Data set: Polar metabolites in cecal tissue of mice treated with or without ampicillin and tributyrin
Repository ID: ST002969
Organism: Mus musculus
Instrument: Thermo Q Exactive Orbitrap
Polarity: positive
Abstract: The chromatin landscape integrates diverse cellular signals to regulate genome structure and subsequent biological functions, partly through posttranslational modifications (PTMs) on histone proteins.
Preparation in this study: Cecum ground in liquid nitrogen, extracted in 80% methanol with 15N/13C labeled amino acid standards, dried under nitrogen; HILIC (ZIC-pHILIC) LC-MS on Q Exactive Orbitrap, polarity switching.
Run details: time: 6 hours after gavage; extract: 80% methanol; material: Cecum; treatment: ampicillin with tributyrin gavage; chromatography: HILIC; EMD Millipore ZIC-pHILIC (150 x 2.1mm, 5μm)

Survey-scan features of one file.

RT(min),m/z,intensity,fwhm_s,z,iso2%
4.83,519.327,2.4e5,7,-,-
4.83,572.325,2.0e5,11,-,-
4.83,564.301,2.0e5,9,-,-
4.86,344.280,5.1e5,7,1,-
4.86,69.045,5.0e5,7,-,-
4.86,222.092,3.0e5,7,-,-
4.86,231.170,2.6e5,11,-,-
4.86,148.097,2.0e5,11,-,-
4.86,247.167,2.0e5,9,-,-
4.86,212.165,1.9e5,9,-,-
4.86,368.280,1.9e5,7,1,-
4.86,161.092,1.8e5,7,-,-
4.86,302.196,1.3e5,11,-,-
4.86,206.085,1.2e5,7,-,-
4.86,126.022,1.1e5,18,-,-
4.86,97.076,1.1e5,9,-,-
4.86,232.100,7.5e4,9,-,-
4.86,342.264,7.2e4,7,-,-
4.86,267.134,7.0e4,7,-,-
4.86,200.074,7.0e4,7,-,-
4.86,106.065,6.8e4,9,-,-
4.86,150.058,6.4e4,7,-,-
4.86,245.096,6.3e4,9,-,-
4.86,358.295,6.3e4,7,-,-
4.86,452.277,7.5e5,9,1,-
4.86,504.311,6.4e5,9,1,-
4.86,550.277,5.7e5,7,-,-
4.86,442.353,4.5e5,7,1,-
4.86,440.337,3.6e5,7,-,-
4.86,481.400,3.5e5,9,1,-
4.86,450.267,3.5e5,11,1,-
4.86,536.269,2.8e5,9,-,-
4.86,446.260,2.4e5,5,-,-
4.86,452.313,2.4e5,7,-,-
4.89,258.243,4.2e5,7,1,-
4.89,147.076,3.3e5,7,-,-
4.89,230.175,3.1e5,9,-,-
4.89,316.248,2.0e5,7,-,-
4.89,318.300,1.7e5,11,1,-
4.89,332.331,1.1e5,11,-,-
4.89,314.233,1.1e5,9,-,-
4.89,353.232,1.0e5,27,-,-
4.89,416.337,1.0e5,7,-,-
4.89,154.050,9.9e4,9,-,-
4.89,246.134,9.2e4,13,-,-
4.89,271.060,7.9e4,7,-,-
4.89,136.039,6.5e4,7,-,-
4.89,388.306,5.8e4,7,-,-
4.89,440.314,6.8e5,9,1,-
4.89,471.281,5.1e5,11,-,-
4.89,494.361,4.0e5,16,1,-
4.89,666.434,2.8e5,9,-,-
4.89,638.401,2.2e5,7,-,-
4.89,782.457,2.1e5,7,-,-
4.89,476.277,1.6e5,9,-,-
4.92,330.264,6.5e5,40,1,-
4.92,170.092,1.6e5,13,-,-
4.92,194.139,9.6e4,11,-,-
4.92,72.976,6.9e4,15,-,-
4.92,468.345,7.1e5,9,-,-
4.92,762.528,3.9e5,16,1,-
4.92,477.139,3.2e5,13,1,-
4.92,813.387,2.6e5,7,-,-
4.92,599.503,1.6e5,25,-,-
4.92,594.486,8.7e4,25,-,-
4.95,250.129,3.9e5,11,1,-
4.95,216.160,3.5e5,11,-,-
4.95,198.149,3.3e5,13,1,-
4.95,204.087,2.6e5,11,1,-
4.95,125.071,2.0e5,56,-,-
4.95,204.069,1.7e5,13,-,-
4.95,304.300,1.1e5,16,-,-
4.95,186.058,1.0e5,11,-,-
4.95,284.331,9.9e4,13,-,-
4.95,605.550,5.0e5,20,1,-
4.95,841.577,2.5e5,13,1,-
4.95,593.185,1.8e5,11,-,-
4.95,732.606,1.7e5,27,-,-
4.95,691.364,1.6e5,7,-,-
4.95,601.519,1.6e5,22,-,-
4.95,816.570,1.3e5,9,-,-
4.95,844.605,1.2e5,13,-,-
4.95,608.465,1.1e5,22,-,-
4.95,796.584,9.7e4,40,-,-
4.95,610.370,9.7e4,16,-,-
4.98,228.269,9.3e4,44,-,-
4.98,284.295,6.7e4,18,-,-
4.98,176.128,6.3e4,33,-,-
4.98,742.537,2.1e5,49,1,-
4.98,690.506,2.0e5,31,-,-
4.98,812.671,1.7e5,40,-,-
4.98,758.389,1.2e5,7,-,-
4.98,785.652,1.2e5,36,-,-
4.98,754.537,9.8e4,44,-,-
4.98,520.509,8.2e4,45,-,-
4.98,757.621,7.6e4,7,-,-
4.98,707.541,5.8e4,27,-,-
5.01,235.119,6.2e5,13,1,-
5.01,127.050,4.7e5,11,1,-
5.01,126.055,1.2e5,13,-,-
